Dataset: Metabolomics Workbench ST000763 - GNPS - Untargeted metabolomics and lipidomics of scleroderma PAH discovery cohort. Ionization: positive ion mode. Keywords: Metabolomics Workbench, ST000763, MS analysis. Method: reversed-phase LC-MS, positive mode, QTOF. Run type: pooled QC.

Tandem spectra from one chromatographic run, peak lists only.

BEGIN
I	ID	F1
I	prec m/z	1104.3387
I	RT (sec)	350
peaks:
184.074	1530,
542.493	298,
666.484	1260,
703.578	10000,
704.585	652,
725.556	9595,
726.553	835,
743.455	262,
778.560	323,
780.558	1340,
794.565	203,
802.540	1920,
963.609	372,
1104.336	9971
END

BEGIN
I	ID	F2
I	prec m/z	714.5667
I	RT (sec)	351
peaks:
184.073	3450,
502.497	241,
520.510	264,
542.490	1777,
573.490	4387,
666.483	3030,
667.466	143,
703.574	10000,
704.576	528
END

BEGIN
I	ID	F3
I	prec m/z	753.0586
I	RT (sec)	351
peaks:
184.072	3604,
478.333	199,
524.309	195,
542.494	1309,
619.477	1013,
666.482	2019,
667.498	486,
685.557	175,
703.573	8164,
725.558	10000,
726.562	994,
727.548	254,
743.449	1130,
743.478	257
END

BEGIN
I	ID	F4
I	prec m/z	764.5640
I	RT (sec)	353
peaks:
184.074	1740,
579.529	182,
623.503	1137,
666.486	60,
706.540	1787,
725.561	295,
726.565	129,
764.559	10000
END

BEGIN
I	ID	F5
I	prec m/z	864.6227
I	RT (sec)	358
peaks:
184.073	1002,
779.541	107,
806.568	10000,
864.617	2654
END

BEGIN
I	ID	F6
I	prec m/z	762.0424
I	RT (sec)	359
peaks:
184.075	494,
478.330	334,
500.324	379,
502.322	205,
546.529	182,
573.487	177,
573.502	327,
621.487	298,
621.931	173,
633.937	254,
703.570	434,
725.566	215,
745.565	181,
762.046	10000
END

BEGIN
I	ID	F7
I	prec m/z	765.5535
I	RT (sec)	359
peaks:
184.074	1190,
185.080	168,
337.275	229,
338.277	184,
623.507	376,
624.508	5474,
692.493	130,
706.531	257,
707.542	3384,
725.553	167,
726.560	137,
751.572	335,
752.582	283,
765.545	10000
END

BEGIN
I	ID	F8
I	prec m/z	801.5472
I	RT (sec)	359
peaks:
184.074	693,
185.077	55,
203.142	75,
219.174	3962,
444.221	61,
502.331	169,
618.515	174,
661.422	73,
672.403	55,
728.459	128,
742.499	143,
784.528	688,
801.557	10000
END

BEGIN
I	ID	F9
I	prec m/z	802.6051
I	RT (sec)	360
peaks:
184.073	1790,
219.174	1645,
220.178	702,
597.496	176,
619.470	2710,
743.460	2835,
744.554	10000,
785.531	481
END

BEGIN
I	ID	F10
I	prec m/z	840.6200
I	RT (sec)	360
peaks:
184.073	1169,
782.570	10000,
840.616	2786
END

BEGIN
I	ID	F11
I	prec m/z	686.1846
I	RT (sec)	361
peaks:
207.033	500,
223.064	1224,
267.000	734,
281.052	2615,
297.083	1062,
341.020	421,
355.071	7954,
371.102	5073,
373.082	560,
429.091	1367,
447.098	202,
669.156	412,
686.185	10000
END

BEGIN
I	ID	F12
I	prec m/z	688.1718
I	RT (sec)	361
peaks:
223.064	2408,
281.052	3478,
282.054	1683,
283.050	2168,
297.083	1815,
299.085	1527,
355.069	7045,
356.074	4282,
357.070	10000,
371.101	3917,
372.102	3167,
373.102	7155,
431.088	2463,
671.153	1697
END

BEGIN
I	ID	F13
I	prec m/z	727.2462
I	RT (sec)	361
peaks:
59.063	969,
119.086	1630,
184.075	1387,
544.500	4533,
586.489	3609,
666.491	979,
667.492	1588,
668.499	10000,
681.477	931,
682.486	5217,
692.504	352,
703.568	1040,
725.251	360,
725.558	1141
END

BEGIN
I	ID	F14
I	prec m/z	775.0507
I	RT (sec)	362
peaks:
184.073	580,
502.327	498,
528.501	195,
616.187	178,
646.932	167,
678.459	221,
692.488	204,
717.588	254,
732.558	279,
733.556	349,
744.553	378,
745.555	424,
766.545	303,
775.054	10000
END

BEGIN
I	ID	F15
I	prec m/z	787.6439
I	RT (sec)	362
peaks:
184.073	3782,
185.079	237,
624.501	116,
668.500	138,
727.571	445,
728.480	248,
729.591	10000,
782.570	161
END

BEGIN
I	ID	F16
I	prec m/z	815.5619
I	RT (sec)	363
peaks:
184.073	3932,
185.076	374,
628.523	142,
628.541	262,
629.546	418,
630.548	1718,
674.523	964,
732.555	2157,
756.554	850,
757.559	10000,
785.533	169,
806.568	7656,
807.573	5604,
812.951	185
END

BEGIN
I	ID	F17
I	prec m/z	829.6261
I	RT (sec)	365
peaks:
184.073	617,
624.507	838,
645.486	1240,
646.489	8161,
769.480	916,
770.483	10000,
771.575	453
END

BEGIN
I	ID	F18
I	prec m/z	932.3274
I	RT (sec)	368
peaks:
100.113	876,
184.074	573,
496.342	269,
496.364	269,
608.989	596,
623.480	301,
655.573	4431,
732.561	327,
803.954	514,
806.568	10000,
832.564	697,
849.223	176,
915.559	183
END

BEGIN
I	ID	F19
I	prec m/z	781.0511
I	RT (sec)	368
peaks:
184.074	3565,
185.077	248,
478.323	292,
550.343	417,
696.461	308,
696.477	279,
721.482	304,
732.552	859,
733.558	752,
751.511	259,
754.531	1202,
755.534	569,
778.551	303,
781.054	10000
END

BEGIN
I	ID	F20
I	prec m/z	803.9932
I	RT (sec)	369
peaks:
86.099	100,
124.999	159,
184.073	6138,
185.077	568,
186.080	139,
496.327	142,
621.478	757,
745.485	653,
758.560	288,
782.568	8408,
783.575	10000,
784.578	3723
END

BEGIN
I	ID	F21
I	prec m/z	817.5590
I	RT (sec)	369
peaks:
184.073	3380,
185.078	442,
717.590	234,
718.606	259,
758.569	864,
759.570	10000,
782.566	329,
782.598	249,
783.556	249,
783.583	365,
784.578	744,
804.545	300,
806.572	1354,
807.574	232
END

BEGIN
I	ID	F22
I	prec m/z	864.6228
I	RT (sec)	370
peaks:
184.074	962,
478.328	168,
526.323	282,
624.516	131,
679.578	305,
764.560	179,
765.503	268,
765.528	511,
782.556	215,
804.570	131,
806.570	10000,
864.622	1895
END

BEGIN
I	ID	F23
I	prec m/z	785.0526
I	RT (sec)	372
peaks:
86.098	199,
125.000	423,
184.074	10000,
185.077	2890,
186.078	1160,
782.071	200
END

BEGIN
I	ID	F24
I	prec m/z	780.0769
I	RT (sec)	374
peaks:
146.983	197,
184.073	4915,
185.077	644,
186.077	150,
465.235	111,
575.507	471,
597.485	1648,
721.475	2219,
758.570	5975,
759.569	10000,
760.575	4888
END

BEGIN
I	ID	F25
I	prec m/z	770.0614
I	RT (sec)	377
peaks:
184.072	1108,
502.328	126,
579.532	1186,
580.537	10000,
581.540	1897,
597.485	405,
598.487	296,
721.472	403,
722.483	313,
752.546	623,
753.549	224,
758.567	2925,
759.571	2734,
770.058	905
END

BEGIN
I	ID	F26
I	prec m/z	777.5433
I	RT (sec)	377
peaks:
184.072	183,
443.258	102,
478.329	919,
490.292	114,
502.258	58,
502.327	1002,
575.502	454,
637.411	64,
649.419	461,
664.269	116,
737.447	145,
758.568	94,
772.523	96,
777.541	10000
END

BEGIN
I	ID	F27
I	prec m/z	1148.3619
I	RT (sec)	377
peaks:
184.074	518,
597.490	472,
721.476	587,
758.567	7002,
759.567	700,
780.548	10000,
781.555	787
END

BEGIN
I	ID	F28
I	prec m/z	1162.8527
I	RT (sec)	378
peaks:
184.073	1036,
756.141	137,
758.566	10000,
759.573	4614,
760.573	261,
780.536	195,
781.550	298,
782.559	387,
784.586	211,
785.586	223,
807.559	144,
808.583	4346,
809.583	2502,
1162.844	670
END

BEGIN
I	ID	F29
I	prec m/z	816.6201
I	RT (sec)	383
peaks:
184.073	1702,
631.565	571,
675.534	575,
758.570	10000,
781.563	182
END

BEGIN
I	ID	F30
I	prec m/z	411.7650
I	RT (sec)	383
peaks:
86.099	331,
162.942	248,
163.017	352,
319.196	10000,
321.210	1957,
345.208	1371,
411.769	3362
END

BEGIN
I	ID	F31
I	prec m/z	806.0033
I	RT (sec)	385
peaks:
146.981	300,
184.073	8066,
185.078	409,
601.520	402,
623.500	2747,
745.472	237,
747.497	2964,
747.573	554,
759.575	299,
780.569	263,
784.586	5850,
785.587	10000,
786.594	4211,
803.979	405
END

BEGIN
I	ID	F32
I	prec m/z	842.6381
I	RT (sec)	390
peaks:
184.074	1123,
784.586	10000,
842.637	2188
END

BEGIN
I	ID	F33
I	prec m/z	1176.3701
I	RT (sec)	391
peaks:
184.074	803,
758.572	667,
759.569	537,
766.578	869,
767.576	957,
768.585	254,
784.586	10000,
785.592	1620,
786.580	346,
806.571	411,
807.570	285,
808.589	396,
809.582	469,
810.601	343
END

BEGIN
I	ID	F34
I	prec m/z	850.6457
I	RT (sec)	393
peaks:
184.073	1604,
626.524	325,
734.579	201,
735.563	282,
735.599	106,
748.546	137,
751.530	127,
766.600	180,
767.574	1404,
790.606	120,
791.494	146,
792.590	10000,
850.638	7632
END

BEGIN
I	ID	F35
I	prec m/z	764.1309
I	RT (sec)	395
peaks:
184.072	309,
559.514	245,
579.533	10000,
581.489	374,
623.505	615,
705.486	3182,
734.568	221,
735.568	174,
742.573	342,
756.554	386
END

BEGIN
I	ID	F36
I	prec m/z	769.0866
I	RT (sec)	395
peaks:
86.097	159,
125.000	350,
184.073	10000,
185.078	381,
627.528	253,
734.570	138,
735.571	162
END

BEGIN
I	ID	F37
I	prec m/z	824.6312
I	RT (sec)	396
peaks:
184.073	5807,
185.076	1227,
186.076	400,
725.534	539,
766.573	10000
END

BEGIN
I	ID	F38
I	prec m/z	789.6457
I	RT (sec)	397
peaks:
184.073	10000,
185.072	698,
186.078	616,
437.311	1738,
465.341	1268,
604.530	590,
606.501	599,
730.488	3752,
731.614	2738,
769.592	644,
771.635	575,
772.585	2037,
784.587	2663,
785.595	651
END

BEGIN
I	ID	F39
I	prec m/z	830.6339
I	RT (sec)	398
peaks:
184.074	3005,
185.077	198,
647.502	961,
734.578	101,
743.583	735,
757.663	107,
771.497	1591,
772.584	10000,
811.595	177
END

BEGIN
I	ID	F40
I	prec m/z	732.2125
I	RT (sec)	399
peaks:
125.000	192,
184.074	10000,
185.077	883,
591.522	379,
714.594	385
END

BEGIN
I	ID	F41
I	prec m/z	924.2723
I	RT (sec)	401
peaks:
223.063	177,
266.999	264,
281.051	565,
297.083	205,
341.017	767,
355.070	2544,
371.101	2311,
429.088	2108,
445.119	1418,
503.107	332,
519.138	323,
651.144	137,
889.230	1268,
924.268	10000
END

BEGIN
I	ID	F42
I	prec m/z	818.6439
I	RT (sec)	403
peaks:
184.073	3484,
760.586	10000
END

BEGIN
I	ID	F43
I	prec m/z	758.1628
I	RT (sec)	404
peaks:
184.073	10000,
756.151	223
END

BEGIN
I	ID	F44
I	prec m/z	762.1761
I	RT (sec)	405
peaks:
86.097	190,
125.000	452,
184.073	10000,
185.076	2241,
186.077	452,
759.154	134,
760.158	148
END

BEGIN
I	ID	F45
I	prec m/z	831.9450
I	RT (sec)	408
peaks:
184.073	6526,
185.079	581,
648.564	1831,
649.513	2357,
744.601	358,
772.544	416,
772.571	1478,
773.513	2688,
773.577	375,
786.591	1722,
808.601	341,
810.597	9535,
811.602	10000,
812.610	5167
END

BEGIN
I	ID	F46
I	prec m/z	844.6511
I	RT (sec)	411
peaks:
184.073	1372,
761.593	119,
786.601	10000,
844.639	3718
END

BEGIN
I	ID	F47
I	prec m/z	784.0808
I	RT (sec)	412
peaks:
60.087	198,
124.999	352,
184.073	10000,
185.078	374,
724.505	315,
759.620	181,
760.609	242,
761.601	404,
784.085	123
END

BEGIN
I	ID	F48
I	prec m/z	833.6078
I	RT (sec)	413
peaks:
184.074	1356,
628.529	482,
649.514	1908,
650.520	8799,
773.510	673,
774.512	10000,
786.598	385,
812.622	460
END

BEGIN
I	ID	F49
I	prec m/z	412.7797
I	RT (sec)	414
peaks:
86.095	182,
125.003	173,
162.945	156,
163.014	401,
319.194	10000,
323.226	843,
412.777	4128
END

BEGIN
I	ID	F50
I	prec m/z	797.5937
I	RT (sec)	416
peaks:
184.073	10000,
185.075	1342,
625.519	923,
628.539	335,
749.511	1367,
786.601	9799,
787.605	614
END

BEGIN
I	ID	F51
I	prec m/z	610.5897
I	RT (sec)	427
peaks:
59.063	1355,
264.275	236,
283.265	133,
311.257	209,
312.263	597,
313.266	198,
337.268	184,
339.281	309,
340.287	158,
369.351	304,
534.531	259,
575.499	2489,
593.498	1104,
610.589	10000
END

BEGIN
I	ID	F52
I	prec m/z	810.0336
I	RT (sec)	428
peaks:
125.000	275,
184.073	10000,
625.510	378,
626.528	1046,
750.513	1763,
750.558	363,
759.638	194,
760.631	337,
775.520	265,
781.607	202,
785.663	911,
786.592	691,
806.573	488,
807.641	1405
END

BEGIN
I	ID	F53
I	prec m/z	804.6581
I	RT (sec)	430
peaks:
184.073	1683,
385.273	234,
386.277	442,
387.279	197,
418.306	119,
419.315	209,
420.312	118,
621.480	176,
663.561	339,
745.471	130,
746.606	10000,
804.650	3772
END

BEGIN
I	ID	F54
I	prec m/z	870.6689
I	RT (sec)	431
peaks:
184.073	1146,
812.617	10000
END

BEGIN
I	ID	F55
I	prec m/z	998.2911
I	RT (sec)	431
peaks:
223.061	114,
267.001	196,
281.051	580,
341.019	581,
355.070	1689,
371.103	1735,
415.037	103,
429.090	1328,
445.120	1106,
503.108	701,
519.138	216,
725.162	103,
963.253	1035,
998.289	10000
END

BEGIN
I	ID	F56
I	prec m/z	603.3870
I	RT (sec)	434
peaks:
88.074	1025,
88.111	7911,
335.176	10000
END

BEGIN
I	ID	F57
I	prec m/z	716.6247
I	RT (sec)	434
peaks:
100.113	10000,
184.070	1455,
184.082	465,
327.288	1020,
339.291	2726,
356.982	932,
378.274	2046,
446.207	595,
478.313	462,
575.500	1751,
575.533	1655,
575.561	507,
609.246	2572,
714.349	754
END

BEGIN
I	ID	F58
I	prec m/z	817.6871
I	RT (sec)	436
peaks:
184.073	9985,
186.079	622,
465.350	1660,
584.574	741,
634.615	1670,
758.513	1094,
758.584	994,
758.614	1519,
759.587	6226,
759.641	10000,
761.566	833,
761.594	2761,
799.667	1238,
811.669	2734
END

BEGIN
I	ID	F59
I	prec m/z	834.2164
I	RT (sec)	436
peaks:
184.073	905,
223.062	350,
266.999	380,
281.050	623,
341.018	683,
355.070	2577,
371.100	3201,
429.092	1038,
445.121	1087,
650.593	504,
651.588	646,
774.575	687,
775.582	1248,
834.216	10000
END

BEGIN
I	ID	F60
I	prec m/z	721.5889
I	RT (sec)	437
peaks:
579.536	1015,
580.539	10000
END

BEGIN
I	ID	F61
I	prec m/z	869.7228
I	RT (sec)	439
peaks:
184.074	1506,
786.607	208,
811.669	10000,
869.718	1489
END

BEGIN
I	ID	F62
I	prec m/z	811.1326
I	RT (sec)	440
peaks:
124.999	236,
146.981	217,
184.073	10000,
605.552	420,
627.533	1310,
628.538	407,
650.584	364,
751.523	1660,
752.531	608,
774.577	598,
788.617	2623,
789.620	136,
793.655	488,
809.069	254
END

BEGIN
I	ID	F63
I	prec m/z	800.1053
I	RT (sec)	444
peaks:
125.000	205,
184.073	7643,
185.076	417,
504.346	427,
605.553	376,
606.555	251,
627.531	940,
628.538	802,
751.526	1491,
752.527	1173,
788.616	10000,
789.620	9526,
790.623	334,
800.105	5629
END

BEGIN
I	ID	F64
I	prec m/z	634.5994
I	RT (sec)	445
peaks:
133.086	656,
239.149	2452,
261.221	438,
269.227	484,
287.240	797,
311.260	872,
313.274	6773,
335.258	1144,
337.275	3848,
339.290	3551,
361.272	1022,
599.505	6645,
617.517	5262,
634.597	10000
END

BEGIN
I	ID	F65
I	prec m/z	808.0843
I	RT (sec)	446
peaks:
184.074	5903,
262.256	1392,
504.350	1636,
506.366	1542,
610.600	2204,
624.572	8810,
625.516	1197,
625.575	1388,
628.603	3899,
748.565	9168,
749.516	1935,
749.564	2636,
782.567	1095,
790.654	10000
END

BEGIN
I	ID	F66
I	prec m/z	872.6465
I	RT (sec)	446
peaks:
184.073	1311,
789.618	235,
813.569	145,
814.633	10000,
872.659	7485
END

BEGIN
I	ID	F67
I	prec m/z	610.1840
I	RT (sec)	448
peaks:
147.066	222,
221.085	967,
266.999	894,
281.053	1077,
311.259	420,
339.290	406,
355.071	5176,
371.101	202,
400.985	581,
415.039	389,
489.057	196,
575.505	719,
577.131	240,
610.186	10000
END

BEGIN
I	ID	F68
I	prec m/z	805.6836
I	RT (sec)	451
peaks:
143.154	362,
184.073	1698,
622.488	125,
622.611	145,
746.479	134,
746.555	79,
746.599	338,
747.609	288,
773.655	106,
774.662	155,
795.638	201,
796.637	205,
799.663	88,
805.674	10000
END

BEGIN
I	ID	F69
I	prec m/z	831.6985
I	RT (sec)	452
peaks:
184.073	2197,
185.075	59,
773.651	2600,
813.687	64,
831.695	10000
END

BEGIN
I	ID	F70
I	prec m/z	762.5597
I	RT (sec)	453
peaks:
100.114	4083,
184.074	10000,
495.265	1335,
551.330	2008,
607.393	3821,
663.455	8752,
760.135	791
END

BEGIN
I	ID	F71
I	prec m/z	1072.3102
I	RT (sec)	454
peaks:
221.085	189,
266.999	236,
281.052	813,
297.083	219,
341.018	756,
355.071	2644,
371.102	2874,
429.090	2004,
445.121	2186,
503.107	1061,
519.140	476,
577.128	328,
1037.271	2411,
1072.305	10000
END

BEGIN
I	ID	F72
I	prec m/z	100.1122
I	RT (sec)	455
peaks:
53.042	264,
54.897	117,
55.058	10000,
58.070	234,
83.088	7114,
100.114	7573
END

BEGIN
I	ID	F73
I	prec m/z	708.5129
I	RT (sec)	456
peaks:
439.200	292,
495.265	1135,
551.327	1683,
607.392	2448,
651.206	68,
661.335	95,
663.453	6450,
667.237	347,
708.509	10000
END

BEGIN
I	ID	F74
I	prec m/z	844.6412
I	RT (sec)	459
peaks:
184.073	1093,
659.588	162,
661.553	221,
784.492	103,
785.543	1392,
786.600	10000,
809.669	167
END

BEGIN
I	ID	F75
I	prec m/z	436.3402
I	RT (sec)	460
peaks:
84.090	463,
149.023	5063,
167.032	1088,
261.159	272,
353.224	633,
391.287	6851,
406.323	1527,
419.322	2069,
436.341	10000
END

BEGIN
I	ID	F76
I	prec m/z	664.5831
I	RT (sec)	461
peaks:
264.275	1486,
311.293	1814,
384.150	896,
495.262	2796,
496.267	5342,
552.331	6654,
565.552	1494,
565.574	2775,
608.393	4709,
616.587	1985,
628.610	1146,
629.532	7164,
646.612	10000,
647.582	1972
END

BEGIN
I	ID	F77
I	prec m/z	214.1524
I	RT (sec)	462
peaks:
77.047	1216,
85.032	479,
85.042	2052,
113.034	5718,
113.952	924,
119.088	567,
127.090	4727,
128.091	392,
130.042	987,
155.081	2988,
172.982	683,
197.131	10000,
197.155	1094,
214.156	7310
END

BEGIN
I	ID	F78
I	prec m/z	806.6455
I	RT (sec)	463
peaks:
184.073	2127,
364.358	114,
385.269	276,
386.278	228,
389.292	116,
415.316	323,
586.592	564,
604.599	476,
665.590	1927,
747.483	154,
748.624	2688,
777.122	238,
787.671	138,
806.636	10000
END

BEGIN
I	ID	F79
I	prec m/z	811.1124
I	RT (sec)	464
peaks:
184.074	4243,
626.583	1544,
627.587	7631,
628.604	792,
652.603	333,
750.553	287,
750.582	857,
751.532	297,
751.582	10000,
752.587	980,
786.594	588,
787.668	926,
808.581	684,
811.116	489
END

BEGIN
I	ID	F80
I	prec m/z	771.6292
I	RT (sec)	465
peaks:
184.073	460,
264.270	380,
390.356	60,
390.382	93,
612.608	1526,
630.557	57,
630.619	5557,
710.551	74,
710.585	115,
712.534	214,
753.631	815,
769.179	126,
771.627	10000
END

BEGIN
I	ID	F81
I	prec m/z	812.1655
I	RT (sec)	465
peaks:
184.073	8123,
627.588	851,
628.589	540,
652.604	744,
750.585	1910,
751.580	1289,
752.574	573,
776.589	1607,
777.599	1892,
787.670	7947,
788.670	6578,
809.652	10000,
810.656	8963,
812.162	6713
END

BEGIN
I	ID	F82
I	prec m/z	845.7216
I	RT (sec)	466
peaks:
184.073	1693,
787.592	222,
787.668	10000,
845.719	1996
END

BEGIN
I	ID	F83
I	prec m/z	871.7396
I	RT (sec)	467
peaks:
184.073	1489,
812.565	170,
813.616	100,
813.683	10000,
871.735	1849
END

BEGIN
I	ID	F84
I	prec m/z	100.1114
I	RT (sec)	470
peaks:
53.042	338,
55.058	10000,
58.070	144,
83.088	8696,
100.115	9331
END

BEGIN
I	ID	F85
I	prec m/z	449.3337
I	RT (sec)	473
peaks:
59.063	6411,
100.111	165,
102.124	100,
162.947	126,
262.247	107,
350.344	1051,
366.191	443,
366.217	253,
410.323	1093,
417.982	270,
419.333	3428,
428.818	296,
449.339	10000
END

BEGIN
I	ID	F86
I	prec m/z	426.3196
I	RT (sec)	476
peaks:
83.090	114,
100.111	317,
118.923	179,
136.927	104,
162.947	1293,
184.074	105,
222.021	461,
240.033	129,
262.251	602,
264.271	320,
295.201	122,
406.341	215,
417.317	1643,
426.320	10000
END

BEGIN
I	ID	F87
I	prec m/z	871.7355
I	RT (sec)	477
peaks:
184.073	1565,
784.579	151,
811.666	216,
812.571	115,
813.599	118,
813.683	10000,
835.676	122,
871.734	1903
END

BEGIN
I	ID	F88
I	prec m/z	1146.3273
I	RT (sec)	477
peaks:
221.084	113,
267.000	121,
281.050	417,
341.018	398,
355.070	1531,
371.102	1575,
429.089	1384,
445.120	1201,
503.106	530,
519.138	250,
577.129	132,
1095.258	131,
1111.289	1498,
1146.325	10000
END

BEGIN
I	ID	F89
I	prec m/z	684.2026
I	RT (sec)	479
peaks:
147.065	183,
207.032	341,
221.084	693,
266.999	300,
281.051	396,
295.104	148,
324.985	95,
341.018	2186,
355.071	1549,
400.985	249,
429.088	3616,
475.002	87,
489.058	113,
684.203	10000
END

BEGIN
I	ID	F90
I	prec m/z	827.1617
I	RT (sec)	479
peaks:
86.100	78,
184.073	3467,
185.077	209,
600.603	198,
612.605	88,
630.613	143,
631.619	206,
642.610	120,
643.614	133,
791.625	80,
797.629	436,
809.694	279,
825.032	109,
827.157	10000
END

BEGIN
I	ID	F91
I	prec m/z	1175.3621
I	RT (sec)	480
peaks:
666.497	151,
725.542	105,
823.645	280,
823.666	532,
823.695	224,
850.648	57,
864.116	172,
864.638	96,
864.670	115,
865.164	229,
865.184	268,
876.694	1059,
898.671	58,
1175.356	10000
END
